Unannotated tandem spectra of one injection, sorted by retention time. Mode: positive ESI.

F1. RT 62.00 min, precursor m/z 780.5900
No. | mz | abundance
1 | 392.369 | 10000
2 | 390.353 | 8940
3 | 736.703 | 4604
4 | 737.675 | 3921
5 | 389.427 | 3247
6 | 762.760 | 3225
7 | 391.407 | 3220
8 | 418.382 | 922
9 | 721.655 | 763
10 | 639.688 | 693
11 | 656.720 | 680
12 | 420.374 | 455
13 | 414.378 | 353
14 | 415.437 | 345
15 | 638.783 | 309
16 | 735.722 | 290
17 | 657.725 | 263
18 | 745.697 | 253

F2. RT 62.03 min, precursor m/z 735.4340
No. | mz | abundance
1 | 379.398 | 10000
2 | 361.395 | 3835
3 | 718.474 | 3394
4 | 184.076 | 2588
5 | 322.009 | 2307
6 | 717.782 | 1226
7 | 637.691 | 862
8 | 615.584 | 389
9 | 716.768 | 371
10 | 593.734 | 315
11 | 467.391 | 252

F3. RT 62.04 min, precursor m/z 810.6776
No. | mz | abundance
1 | 184.073 | 10000
2 | 627.589 | 4775
3 | 146.981 | 4570
4 | 207.997 | 2449
5 | 751.585 | 1561
6 | 605.546 | 1508
7 | 264.267 | 887
8 | 626.580 | 653
9 | 603.531 | 523
10 | 120.966 | 413
11 | 125.000 | 381
12 | 625.508 | 290
13 | 467.251 | 259

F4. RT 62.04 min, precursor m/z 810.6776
No. | mz | abundance
1 | 751.699 | 10000
2 | 792.794 | 3435
3 | 630.820 | 1455
4 | 627.647 | 872
5 | 184.099 | 543
6 | 750.677 | 494
7 | 648.784 | 487
8 | 669.716 | 423
9 | 793.668 | 351
10 | 723.577 | 302
11 | 207.985 | 261
12 | 603.652 | 222
13 | 625.691 | 213

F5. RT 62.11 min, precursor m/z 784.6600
No. | mz | abundance
1 | 643.715 | 10000
2 | 766.793 | 9385
3 | 391.335 | 5034
4 | 392.351 | 3406
5 | 390.333 | 3367
6 | 365.316 | 2656
7 | 364.327 | 2397
8 | 419.413 | 2194
9 | 420.423 | 2163
10 | 394.389 | 2125
11 | 393.360 | 1700
12 | 184.055 | 1678
13 | 366.312 | 1614
14 | 421.503 | 1356
15 | 725.653 | 1262
16 | 604.722 | 1224
17 | 395.386 | 1217
18 | 418.367 | 772

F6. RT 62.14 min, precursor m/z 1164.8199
No. | mz | abundance
1 | 1091.701 | 10000
2 | 1128.958 | 8677
3 | 1104.939 | 8331
4 | 1106.921 | 8058
5 | 976.056 | 7690
6 | 848.874 | 7366
7 | 1083.385 | 7115
8 | 769.797 | 6959
9 | 946.883 | 6646
10 | 880.669 | 6105
11 | 1087.262 | 5776
12 | 709.677 | 5176
13 | 587.112 | 5151
14 | 1020.732 | 4905
15 | 983.035 | 4785
16 | 1000.896 | 4746
17 | 551.000 | 4629
18 | 657.657 | 4501

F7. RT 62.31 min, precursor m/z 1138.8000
No. | mz | abundance
1 | 1121.110 | 10000
2 | 977.988 | 7055
3 | 768.721 | 4266
4 | 830.926 | 3839
5 | 1079.149 | 3753
6 | 842.976 | 3447
7 | 491.480 | 3301
8 | 916.913 | 2854
9 | 826.866 | 2752
10 | 1104.045 | 2638
11 | 612.687 | 2587
12 | 723.598 | 2533
13 | 976.963 | 2409
14 | 815.936 | 2270
15 | 1053.795 | 2217
16 | 1067.090 | 2117
17 | 653.039 | 2062
18 | 393.480 | 2026

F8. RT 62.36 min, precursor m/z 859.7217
No. | mz | abundance
1 | 184.089 | 10000
2 | 674.820 | 1309
3 | 841.821 | 1157
4 | 801.866 | 231

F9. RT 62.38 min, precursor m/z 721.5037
No. | mz | abundance
1 | 184.057 | 10000
2 | 703.774 | 4395
3 | 580.640 | 3845
4 | 702.721 | 3511
5 | 579.665 | 2974
6 | 661.697 | 1257
7 | 704.749 | 1132
8 | 597.616 | 882
9 | 660.700 | 869
10 | 364.424 | 734
11 | 184.965 | 731
12 | 643.741 | 684
13 | 537.660 | 651
14 | 578.601 | 602
15 | 663.802 | 593
16 | 678.708 | 561
17 | 662.864 | 540
18 | 339.374 | 529

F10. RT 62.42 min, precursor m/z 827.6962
No. | mz | abundance
1 | 184.029 | 10000
2 | 809.806 | 2461
3 | 686.702 | 1494
4 | 184.791 | 218
5 | 768.679 | 208

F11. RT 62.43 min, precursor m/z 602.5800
No. | mz | abundance
1 | 584.696 | 10000
2 | 264.312 | 7397
3 | 572.702 | 1610
4 | 282.329 | 705
5 | 264.983 | 592
6 | 585.381 | 523
7 | 380.421 | 242

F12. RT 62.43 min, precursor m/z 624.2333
No. | mz | abundance
1 | 221.084 | 10000
2 | 225.042 | 9326
3 | 239.094 | 6362
4 | 149.044 | 5205
5 | 299.061 | 4302
6 | 295.102 | 4067
7 | 281.050 | 2354
8 | 167.055 | 1917
9 | 369.121 | 1217
10 | 355.069 | 864
11 | 313.113 | 764
12 | 227.022 | 640
13 | 359.028 | 478
14 | 209.011 | 428
15 | 285.009 | 250
16 | 207.031 | 225

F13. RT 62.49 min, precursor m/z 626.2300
No. | mz | abundance
1 | 221.084 | 10000
2 | 225.042 | 8828
3 | 149.044 | 6240
4 | 239.094 | 6196
5 | 223.080 | 4163
6 | 227.038 | 3374
7 | 295.102 | 3364
8 | 299.061 | 2988
9 | 241.091 | 2676
10 | 226.042 | 2598
11 | 222.084 | 2413
12 | 297.099 | 2365
13 | 167.055 | 2277
14 | 301.058 | 2146
15 | 240.095 | 1730
16 | 151.041 | 1592
17 | 296.104 | 1432
18 | 281.050 | 1317

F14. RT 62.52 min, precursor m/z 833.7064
No. | mz | abundance
1 | 184.016 | 10000
2 | 747.579 | 2417
3 | 185.008 | 1327
4 | 816.762 | 1052
5 | 775.716 | 812
6 | 775.087 | 261
7 | 693.732 | 255

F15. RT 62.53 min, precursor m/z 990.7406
No. | mz | abundance
1 | 850.800 | 10000
2 | 972.854 | 9955
3 | 973.982 | 6486
4 | 547.671 | 5208
5 | 309.290 | 4939
6 | 932.970 | 4936
7 | 930.931 | 4824
8 | 530.709 | 4626
9 | 905.644 | 4620
10 | 903.634 | 3827
11 | 828.740 | 3760
12 | 437.494 | 3706
13 | 946.828 | 3607
14 | 931.775 | 3252
15 | 575.526 | 2958
16 | 654.774 | 2861
17 | 855.857 | 2804
18 | 628.655 | 2738

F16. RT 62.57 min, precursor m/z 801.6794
No. | mz | abundance
1 | 184.087 | 10000
2 | 661.731 | 3440
3 | 784.830 | 2715
4 | 185.056 | 1329
5 | 660.855 | 422
6 | 759.671 | 338
7 | 659.805 | 249

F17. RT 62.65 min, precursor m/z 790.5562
No. | mz | abundance
1 | 184.073 | 10000
2 | 666.614 | 1783
3 | 185.076 | 1263
4 | 186.077 | 330
5 | 146.981 | 284
6 | 124.999 | 229

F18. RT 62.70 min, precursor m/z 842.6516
No. | mz | abundance
1 | 657.723 | 10000
2 | 184.057 | 3630
3 | 824.863 | 296
4 | 658.667 | 235
5 | 783.844 | 223

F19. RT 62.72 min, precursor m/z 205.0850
No. | mz | abundance
1 | 149.106 | 10000
2 | 162.937 | 6606
3 | 164.052 | 4683
4 | 187.152 | 4238
5 | 107.111 | 1898
6 | 135.153 | 1506
7 | 104.120 | 1219
8 | 147.129 | 1100
9 | 113.040 | 800
10 | 106.117 | 421

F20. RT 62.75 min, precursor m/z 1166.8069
No. | mz | abundance
1 | 1149.237 | 10000
2 | 826.734 | 6094
3 | 1122.062 | 5799
4 | 1005.025 | 4307
5 | 1085.026 | 4050
6 | 1081.939 | 3714
7 | 1131.080 | 3539
8 | 1106.887 | 3369
9 | 1103.726 | 3155
10 | 952.899 | 2454
11 | 482.544 | 2437
12 | 900.626 | 2366
13 | 718.091 | 2265
14 | 677.834 | 2179
15 | 1068.236 | 2147
16 | 860.672 | 2128
17 | 1128.659 | 2023
18 | 1011.324 | 2015

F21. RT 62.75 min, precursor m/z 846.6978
No. | mz | abundance
1 | 184.073 | 10000
2 | 185.077 | 1340
3 | 661.608 | 1209
4 | 705.582 | 980
5 | 478.032 | 934
6 | 399.203 | 857
7 | 164.008 | 650
8 | 146.981 | 613
9 | 186.078 | 464
10 | 787.558 | 347
11 | 138.053 | 295
12 | 120.965 | 262
13 | 341.306 | 249
14 | 95.085 | 229
15 | 439.368 | 222
16 | 283.272 | 215
17 | 258.960 | 201

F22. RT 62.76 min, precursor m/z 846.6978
No. | mz | abundance
1 | 661.703 | 10000
2 | 684.732 | 3086
3 | 787.701 | 994
4 | 803.633 | 760
5 | 660.772 | 732
6 | 828.758 | 663
7 | 659.740 | 510
8 | 705.717 | 416
9 | 183.989 | 300
10 | 723.710 | 283
11 | 662.577 | 240
12 | 478.097 | 202

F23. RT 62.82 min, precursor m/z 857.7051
No. | mz | abundance
1 | 184.006 | 10000
2 | 839.817 | 6265
3 | 798.773 | 5083
4 | 672.748 | 1548
5 | 797.650 | 1481
6 | 695.849 | 539
7 | 770.669 | 494
8 | 674.865 | 280
9 | 799.860 | 278
10 | 772.752 | 233

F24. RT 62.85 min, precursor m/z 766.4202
No. | mz | abundance
1 | 641.783 | 10000
2 | 723.553 | 7531
3 | 642.688 | 4264
4 | 625.684 | 3556
5 | 294.337 | 2627
6 | 707.661 | 2617
7 | 749.704 | 2205
8 | 748.841 | 1569
9 | 586.742 | 1522
10 | 295.269 | 1433
11 | 640.782 | 1013
12 | 264.324 | 988
13 | 482.492 | 938
14 | 668.697 | 709
15 | 747.848 | 669
16 | 390.446 | 636
17 | 667.717 | 461
18 | 643.694 | 365

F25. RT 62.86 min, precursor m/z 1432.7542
No. | mz | abundance
1 | 1067.035 | 10000
2 | 1414.484 | 7711
3 | 1230.055 | 5771
4 | 1229.201 | 3869
5 | 1274.888 | 3615
6 | 871.637 | 3574
7 | 1067.949 | 3320
8 | 1232.081 | 3126
9 | 1287.166 | 2337
10 | 1373.219 | 2330
11 | 1039.700 | 2268
12 | 949.929 | 2260
13 | 1397.157 | 2245
14 | 1415.170 | 2239
15 | 1311.260 | 2076
16 | 819.943 | 1963
17 | 1405.493 | 1949
18 | 1396.434 | 1751

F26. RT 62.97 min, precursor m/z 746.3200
No. | mz | abundance
1 | 605.644 | 10000
2 | 184.045 | 2448
3 | 604.683 | 847
4 | 727.708 | 427
5 | 728.729 | 381
6 | 606.548 | 245
7 | 729.528 | 242

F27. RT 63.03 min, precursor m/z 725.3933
No. | mz | abundance
1 | 351.364 | 10000
2 | 708.328 | 5146
3 | 333.333 | 2335
4 | 340.016 | 2040
5 | 707.142 | 389
6 | 352.265 | 213

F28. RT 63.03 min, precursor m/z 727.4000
No. | mz | abundance
1 | 351.436 | 10000
2 | 710.464 | 8574
3 | 709.544 | 8320
4 | 340.100 | 2642
5 | 708.772 | 2314
6 | 342.079 | 1575
7 | 341.091 | 1343
8 | 364.438 | 1279
9 | 453.495 | 575
10 | 363.302 | 448
11 | 683.681 | 385
12 | 668.788 | 368
13 | 390.346 | 212
14 | 707.207 | 211
15 | 350.396 | 208

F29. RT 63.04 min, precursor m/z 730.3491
No. | mz | abundance
1 | 392.345 | 10000
2 | 339.331 | 2384
3 | 364.300 | 2039
4 | 712.714 | 1998
5 | 391.316 | 1628
6 | 390.356 | 1547
7 | 367.374 | 694
8 | 711.842 | 644
9 | 340.345 | 416
10 | 365.378 | 325
11 | 393.290 | 266
12 | 589.683 | 257
13 | 184.119 | 253

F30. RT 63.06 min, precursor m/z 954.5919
No. | mz | abundance
1 | 894.845 | 10000
2 | 936.129 | 6955
3 | 936.922 | 6934
4 | 869.800 | 5999
5 | 877.851 | 4461
6 | 937.761 | 4102
7 | 918.765 | 3427
8 | 853.887 | 2997
9 | 834.668 | 2242
10 | 835.859 | 2109
11 | 891.869 | 1997
12 | 893.949 | 1880
13 | 760.672 | 1877
14 | 814.705 | 1860
15 | 603.755 | 1772
16 | 847.691 | 1643
17 | 895.971 | 1617
18 | 828.684 | 1593

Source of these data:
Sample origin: Homo sapiens
MS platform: LTQ Orbitrap Velos
This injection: material: primary human airway epithelial cells; method: lipidomics, positive mode, LTQ Orbitrap Velos, HSS T3 column; extract: MPLEx chloroform/methanol, organic phase; time: 48 h; treatment: mock infection
Title: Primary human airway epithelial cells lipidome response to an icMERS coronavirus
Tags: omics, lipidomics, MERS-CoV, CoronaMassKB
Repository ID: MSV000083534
